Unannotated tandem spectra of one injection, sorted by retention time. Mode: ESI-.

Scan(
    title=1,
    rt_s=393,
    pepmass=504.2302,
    mzs=[96.011,134.045,154.060,155.063,160.061,176.033,179.044,186.110,186.123,283.139,298.165,299.088,299.103,343.108,384.182,461.176,474.227,504.228],
    intensities=[363,121,999,121,121,121,363,121,959,242,121,604,121,121,242,121,121,242]
)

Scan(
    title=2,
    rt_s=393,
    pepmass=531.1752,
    mzs=[100.037,127.052,154.060,176.039,179.051,210.074,351.110,369.113,375.065,375.087,430.995,441.138,449.179,471.148,472.014,485.743,487.271,488.239,504.221,529.497,531.177],
    intensities=[52,52,103,52,52,52,336,52,52,103,52,52,103,103,52,52,103,52,52,52,999]
)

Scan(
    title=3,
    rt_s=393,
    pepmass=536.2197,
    mzs=[154.063,155.071,176.046,180.064,214.048,299.132,311.106,313.048,317.972,329.151,351.095,351.139,352.151,359.173,359.203,360.165,363.953,375.076,376.062,381.139,492.156,531.177],
    intensities=[599,64,64,64,64,64,128,64,64,192,64,702,128,999,64,64,64,64,64,128,128,128]
)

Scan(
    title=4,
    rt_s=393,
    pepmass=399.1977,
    mzs=[89.021,112.041,114.053,136.041,136.052,153.059,154.063,163.054,176.039,187.077,195.077,207.087,212.101,225.103,241.157,283.187,325.196,399.198],
    intensities=[333,666,999,666,999,333,999,333,666,333,666,666,666,666,333,666,666,333]
)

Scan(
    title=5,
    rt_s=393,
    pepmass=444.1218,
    mzs=[87.007,114.053,129.019,136.039,151.002,154.067,169.013,170.090,173.113,176.039,183.082,195.093,207.081,212.097,242.112,264.065,267.074,267.092,281.996,289.038,289.052,359.173],
    intensities=[999,81,326,81,81,471,244,81,81,81,81,81,81,81,81,244,163,163,81,163,81,244]
)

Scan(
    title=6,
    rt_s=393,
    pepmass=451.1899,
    mzs=[82.030,100.037,137.031,137.039,145.096,154.062,158.131,176.044,200.140,210.082,214.048,228.105,229.088,244.132,244.147,256.131,266.117,274.140,275.015,275.034,391.053,449.190],
    intensities=[76,76,76,76,152,381,76,152,76,76,152,381,76,999,152,76,152,305,76,76,152,152]
)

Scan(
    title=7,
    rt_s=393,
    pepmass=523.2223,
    mzs=[118.046,145.058,154.055,182.015,214.079,230.985,239.032,258.096,324.004,338.165,367.961,378.155,422.164,428.199,435.156,435.177,436.180,472.234,479.172,479.212,523.218],
    intensities=[123,123,123,123,999,123,123,123,123,123,123,123,123,245,245,491,123,123,368,368,245]
)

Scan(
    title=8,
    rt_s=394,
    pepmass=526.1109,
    mzs=[78.954,154.056,193.030,210.996,214.075,275.013,286.034,323.026,349.086,349.123,422.175,428.211,433.227,479.188,526.114],
    intensities=[105,105,105,105,210,105,105,210,105,105,105,105,105,105,999]
)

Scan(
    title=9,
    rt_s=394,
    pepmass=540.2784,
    mzs=[154.067,158.924,168.075,186.091,242.142,247.797,299.180,302.959,323.018,407.999,435.165,526.076,526.095,526.118,540.280],
    intensities=[53,53,53,53,53,53,53,53,53,53,53,53,53,105,999]
)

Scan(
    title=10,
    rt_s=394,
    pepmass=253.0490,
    mzs=[79.956,80.965,102.053,106.978,106.987,124.008,129.101,129.109,157.134,183.120,191.046,192.030,208.024,208.037,209.059],
    intensities=[141,71,35,106,71,999,106,35,35,35,71,35,71,35,35]
)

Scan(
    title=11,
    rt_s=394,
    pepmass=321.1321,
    mzs=[55.017,58.028,59.012,71.011,79.959,83.010,89.020,89.025,100.043,101.019,119.033,124.002,129.101,154.060,191.044],
    intensities=[113,113,776,113,226,113,113,113,999,226,452,113,113,339,113]
)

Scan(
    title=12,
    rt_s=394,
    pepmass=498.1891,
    mzs=[154.065,321.122,343.110],
    intensities=[999,39,130]
)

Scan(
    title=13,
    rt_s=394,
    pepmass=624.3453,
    mzs=[154.062,213.122,275.020,384.011,409.056,409.082,447.088,469.027,469.207,505.181,538.280,580.323,581.312,606.289,607.303,624.347],
    intensities=[196,37,37,37,37,75,37,37,37,37,37,187,37,37,37,999]
)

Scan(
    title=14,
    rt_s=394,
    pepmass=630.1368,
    mzs=[151.981,169.022,170.026,170.039,171.041,315.112,376.065,376.130,394.043,399.153,399.173,401.191,431.138,431.150,433.154,453.026,465.125,552.155,624.312,624.336,624.368,625.327],
    intensities=[200,999,200,200,200,200,200,200,200,400,400,200,799,599,599,200,200,599,400,799,400,400]
)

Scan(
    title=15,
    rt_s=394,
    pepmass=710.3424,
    mzs=[154.062,169.018,375.079,431.129,465.116,474.062,489.231,490.247,495.044,621.285,680.331,710.334],
    intensities=[65,32,32,32,32,32,65,32,32,32,32,999]
)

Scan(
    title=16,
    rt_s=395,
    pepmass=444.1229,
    mzs=[85.025,87.011,88.009,116.033,129.019,154.058,169.009,264.054,267.074,267.092,329.146,384.033],
    intensities=[67,999,67,67,332,266,200,200,133,133,67,67]
)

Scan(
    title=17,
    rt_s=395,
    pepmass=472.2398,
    mzs=[98.027,100.041,114.050,115.046,127.046,145.062,154.060,167.077,176.033,180.113,210.040,210.082,228.096,239.152,242.149,255.186,283.144,313.145,333.047,354.198,398.196,428.214],
    intensities=[89,89,89,178,89,445,178,89,89,89,89,89,445,89,178,89,178,89,89,89,267,999]
)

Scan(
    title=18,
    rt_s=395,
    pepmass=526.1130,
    mzs=[78.954,115.049,145.065,154.065,211.000,280.022,286.043,300.039,308.034,323.023,414.073,416.218,428.196,449.161,466.129,472.213,472.234],
    intensities=[333,333,666,999,333,333,333,333,666,666,333,333,333,333,333,333,333]
)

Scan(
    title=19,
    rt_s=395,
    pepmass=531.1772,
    mzs=[333.091,351.092,351.108,354.002,367.051,369.110,382.141,411.122,441.127,441.153,449.158,472.216,487.206,526.076,526.131,531.177],
    intensities=[64,129,129,64,64,64,64,64,64,64,64,64,64,64,129,999]
)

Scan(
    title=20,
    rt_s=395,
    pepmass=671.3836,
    mzs=[154.060,188.051,351.105,409.062,531.177,627.356,627.394],
    intensities=[200,200,400,200,400,999,400]
)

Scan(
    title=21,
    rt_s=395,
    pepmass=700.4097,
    mzs=[275.036,523.228,585.306,627.342,656.360,656.381,671.283,671.355,671.377,671.406],
    intensities=[500,500,500,500,999,999,500,500,999,500]
)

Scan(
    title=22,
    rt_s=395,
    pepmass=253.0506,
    mzs=[61.985,78.959,79.955,80.966,106.981,109.036,116.073,124.006,127.089,128.030,128.041,129.105,157.125,157.136,191.052,192.028,192.043,208.024,209.047],
    intensities=[31,31,156,62,62,31,62,999,31,31,31,62,31,31,62,31,31,62,31]
)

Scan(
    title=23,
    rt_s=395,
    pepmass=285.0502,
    mzs=[100.002,110.020,124.009,156.009,208.020],
    intensities=[146,146,585,999,146]
)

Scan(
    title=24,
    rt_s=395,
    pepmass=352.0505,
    mzs=[61.989,87.011,129.019,154.063,156.016,171.991],
    intensities=[333,999,666,666,333,666]
)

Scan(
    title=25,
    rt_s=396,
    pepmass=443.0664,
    mzs=[87.010,115.053,128.032,129.016,154.060,169.009,192.022,210.040,232.018,264.056,267.058,267.081,383.037,384.047,399.060,401.047,425.059],
    intensities=[599,200,400,400,599,200,200,999,400,400,200,400,799,200,200,200,200]
)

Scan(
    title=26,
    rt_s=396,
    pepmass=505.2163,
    mzs=[59.017,89.020,100.040,111.052,119.036,154.058,154.065,160.061,187.131,210.040,210.119,240.094,254.096,264.054,284.121,383.042,443.056,461.185,475.182,487.212,505.216],
    intensities=[192,96,287,96,287,287,96,96,96,192,383,96,96,96,192,96,96,287,96,96,999]
)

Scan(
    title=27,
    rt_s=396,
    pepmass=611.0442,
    mzs=[111.017,119.031,160.061,192.991,211.004,287.002,305.015,305.035,366.970,384.964,384.986,401.039,409.070,418.175,499.013,505.194,551.003,611.052],
    intensities=[334,111,111,111,223,223,223,223,111,111,111,223,111,111,334,223,111,999]
)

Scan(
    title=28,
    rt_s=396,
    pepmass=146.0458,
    mzs=[102.057],
    intensities=[999]
)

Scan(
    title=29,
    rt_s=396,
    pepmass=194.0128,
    mzs=[88.039,178.041],
    intensities=[999,61]
)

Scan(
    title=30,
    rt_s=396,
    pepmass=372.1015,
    mzs=[87.007,113.068,129.016,154.056,156.086,170.048,195.052,197.059],
    intensities=[149,149,299,149,149,149,999,149]
)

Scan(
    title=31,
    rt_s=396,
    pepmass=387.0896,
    mzs=[59.010,110.074,143.043,150.006,154.060,157.064,168.030,170.046,192.032,210.034,211.041,211.082,223.124,228.113,276.070,294.065],
    intensities=[172,172,172,172,999,172,172,172,172,688,172,172,172,172,172,172]
)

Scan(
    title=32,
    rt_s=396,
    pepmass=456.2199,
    mzs=[59.014,114.050,115.044,119.034,127.051,145.055,176.037,188.055,195.079,227.106,269.126,299.120,319.070,375.065,375.087,382.207,413.190,426.201,438.210,439.193,456.219],
    intensities=[200,200,200,400,200,200,200,200,200,200,400,200,200,200,200,200,200,200,200,200,999]
)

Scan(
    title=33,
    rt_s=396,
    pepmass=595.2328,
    mzs=[134.040,154.060,197.096,375.073,409.082,418.178,440.162,440.177,456.228,497.031,565.284],
    intensities=[82,708,164,82,82,999,164,164,82,82,164]
)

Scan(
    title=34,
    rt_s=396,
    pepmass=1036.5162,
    mzs=[154.067,211.000,287.006,611.052,976.121,1036.522],
    intensities=[243,122,122,243,122,999]
)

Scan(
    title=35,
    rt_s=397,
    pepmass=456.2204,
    mzs=[115.050,145.055,176.052,185.057,195.085,269.115,269.135,281.131,299.137,311.141,359.046,371.192,382.218,412.242,414.190,456.219],
    intensities=[599,200,200,200,200,599,200,200,200,200,200,200,200,200,200,999]
)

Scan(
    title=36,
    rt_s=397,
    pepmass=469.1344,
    mzs=[115.049,146.045,221.057,359.179,409.073,469.134],
    intensities=[333,333,333,333,333,999]
)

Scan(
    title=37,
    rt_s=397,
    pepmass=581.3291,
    mzs=[128.038,181.086,225.086,355.235,367.059,375.003,509.282,549.299,549.319,552.191,581.335],
    intensities=[98,98,195,98,195,98,98,195,195,98,999]
)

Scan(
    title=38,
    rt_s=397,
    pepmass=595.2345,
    mzs=[154.065,197.090,328.038,418.198,440.124,440.156,581.329,581.356,595.230],
    intensities=[999,500,250,999,250,500,500,250,250]
)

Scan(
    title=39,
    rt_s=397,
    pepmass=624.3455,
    mzs=[154.069,211.080,418.169,460.087,580.282,580.319,580.346,581.322,581.342,595.237,607.324,624.350],
    intensities=[50,50,50,50,50,151,100,100,50,50,50,999]
)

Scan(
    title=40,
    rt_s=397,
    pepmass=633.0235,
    mzs=[111.015,294.935,305.017,326.988,359.040,401.036,520.974,520.999,551.066,624.347,633.031],
    intensities=[333,333,666,333,333,333,333,666,333,666,999]
)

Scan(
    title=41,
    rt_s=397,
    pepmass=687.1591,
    mzs=[143.041,169.026,295.094,399.164,401.185,433.151,465.122,467.118,467.136,506.980,510.123,511.126,567.103,609.181,624.329,627.127,633.024,643.179,665.825,687.157],
    intensities=[200,999,200,200,400,599,400,200,200,200,200,999,200,799,200,200,200,200,200,999]
)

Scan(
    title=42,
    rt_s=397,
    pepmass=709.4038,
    mzs=[267.060,467.161,609.191,631.155,631.187,632.155,679.363,679.389,687.139,687.511,707.135,709.405],
    intensities=[19,19,19,19,19,19,19,37,37,19,19,999]
)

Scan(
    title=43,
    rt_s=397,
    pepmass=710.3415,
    mzs=[154.058,489.212,632.162,680.330,680.367,692.394,710.337],
    intensities=[79,158,79,79,79,79,999]
)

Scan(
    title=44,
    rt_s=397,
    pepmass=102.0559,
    mzs=[42.000],
    intensities=[999]
)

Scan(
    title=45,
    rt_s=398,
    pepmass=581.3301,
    mzs=[128.033,154.060,181.086,181.101,183.067,225.086,225.095,284.164,299.083,323.205,339.168,355.230,355.248,359.051,375.016,505.317,509.295,543.296,549.296,549.322,573.293,581.332],
    intensities=[30,30,60,60,30,90,30,60,60,60,150,90,90,90,150,60,60,90,90,60,120,999]
)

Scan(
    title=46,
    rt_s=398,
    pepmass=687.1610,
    mzs=[169.020,170.034,177.030,209.000,225.080,225.095,334.768,359.027,399.139,399.156,401.171,431.132,433.154,465.128,467.127,511.123,581.285,581.329,609.164,609.188,643.165,665.844],
    intensities=[599,200,200,200,200,200,200,200,400,200,200,400,599,400,400,400,400,999,599,400,400,400]
)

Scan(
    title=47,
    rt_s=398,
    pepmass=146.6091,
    mzs=[41.043,57.037,74.027,85.031,86.032,101.028,102.058,103.057,129.022,129.038],
    intensities=[104,947,104,522,104,418,209,999,209,418]
)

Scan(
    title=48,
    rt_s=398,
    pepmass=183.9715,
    mzs=[58.031,88.041,115.000],
    intensities=[154,999,44]
)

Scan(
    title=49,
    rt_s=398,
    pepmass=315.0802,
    mzs=[100.044,102.054,128.033,146.043,168.026],
    intensities=[35,460,456,999,421]
)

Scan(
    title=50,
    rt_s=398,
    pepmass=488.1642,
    mzs=[89.021,96.007,102.054,109.037,109.046,111.055,127.052,128.036,146.047,153.071,179.047,180.055,197.057,202.071,224.063,281.119,299.088,307.085,307.099,325.107,445.147,458.280],
    intensities=[35,500,35,35,69,35,350,69,963,219,999,69,69,139,104,104,488,69,173,173,104,69]
)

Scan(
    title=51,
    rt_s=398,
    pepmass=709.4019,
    mzs=[146.045,224.063,224.128,299.083,319.241,325.115,398.098,401.005,437.249,489.206,540.042,679.396,691.362,692.353,707.135,709.401],
    intensities=[32,11,11,21,11,21,21,11,11,11,11,21,11,21,21,999]
)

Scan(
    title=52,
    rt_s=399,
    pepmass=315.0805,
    mzs=[102.058,128.038,146.048,168.026],
    intensities=[324,420,999,406]
)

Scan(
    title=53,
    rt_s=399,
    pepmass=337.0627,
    mzs=[102.054,128.035,146.047,168.026],
    intensities=[433,474,999,353]
)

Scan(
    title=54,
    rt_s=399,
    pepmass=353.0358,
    mzs=[102.054,128.035,146.047,168.035,251.977,335.012,353.035],
    intensities=[389,460,999,47,47,71,118]
)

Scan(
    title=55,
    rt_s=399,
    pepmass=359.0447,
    mzs=[88.037,100.040,114.020,122.021,128.033,134.057,146.047,168.026,174.040,180.068,211.077,272.096,359.046],
    intensities=[52,64,39,39,39,64,52,999,154,64,52,194,358]
)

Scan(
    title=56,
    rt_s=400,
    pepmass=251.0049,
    mzs=[43.001,74.023,76.969,85.031,98.026,101.021,101.031,102.056,115.058,120.978,128.030,128.043,129.021,138.987,141.063,145.001,146.038,155.005,155.017,160.978,188.987,189.989],
    intensities=[129,32,32,129,32,65,32,32,32,32,32,32,225,65,32,65,32,32,161,32,999,97]
)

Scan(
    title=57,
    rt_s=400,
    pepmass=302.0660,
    mzs=[42.003,43.001,78.956,102.057,110.027,128.036,129.013,129.034,140.017,146.048,159.080,172.029,173.019,173.037,188.985,284.046],
    intensities=[250,250,999,500,250,749,250,250,999,500,250,500,749,500,749,250]
)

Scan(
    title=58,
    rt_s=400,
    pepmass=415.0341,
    mzs=[71.013,147.023,152.033,154.001,174.040,196.025,202.115,215.149,218.001,245.011,266.993,267.014,272.008,281.013,290.009,290.030,299.990,301.143,301.160,355.010,373.013,415.032],
    intensities=[40,40,40,40,40,999,40,40,120,40,40,40,40,40,40,80,40,40,120,199,262,336]
)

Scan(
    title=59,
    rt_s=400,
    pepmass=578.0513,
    mzs=[174.040,196.030,352.988,373.011,381.015,386.993,387.035,387.071,388.044,408.994,409.028,415.009,431.013,548.246,560.041,578.044],
    intensities=[285,190,95,95,190,95,999,95,190,95,285,95,190,95,95,606]
)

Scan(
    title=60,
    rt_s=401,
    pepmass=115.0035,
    mzs=[41.999],
    intensities=[999]
)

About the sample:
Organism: Homo sapiens
Instrument: ABI Sciex 6600 TripleTOF
Run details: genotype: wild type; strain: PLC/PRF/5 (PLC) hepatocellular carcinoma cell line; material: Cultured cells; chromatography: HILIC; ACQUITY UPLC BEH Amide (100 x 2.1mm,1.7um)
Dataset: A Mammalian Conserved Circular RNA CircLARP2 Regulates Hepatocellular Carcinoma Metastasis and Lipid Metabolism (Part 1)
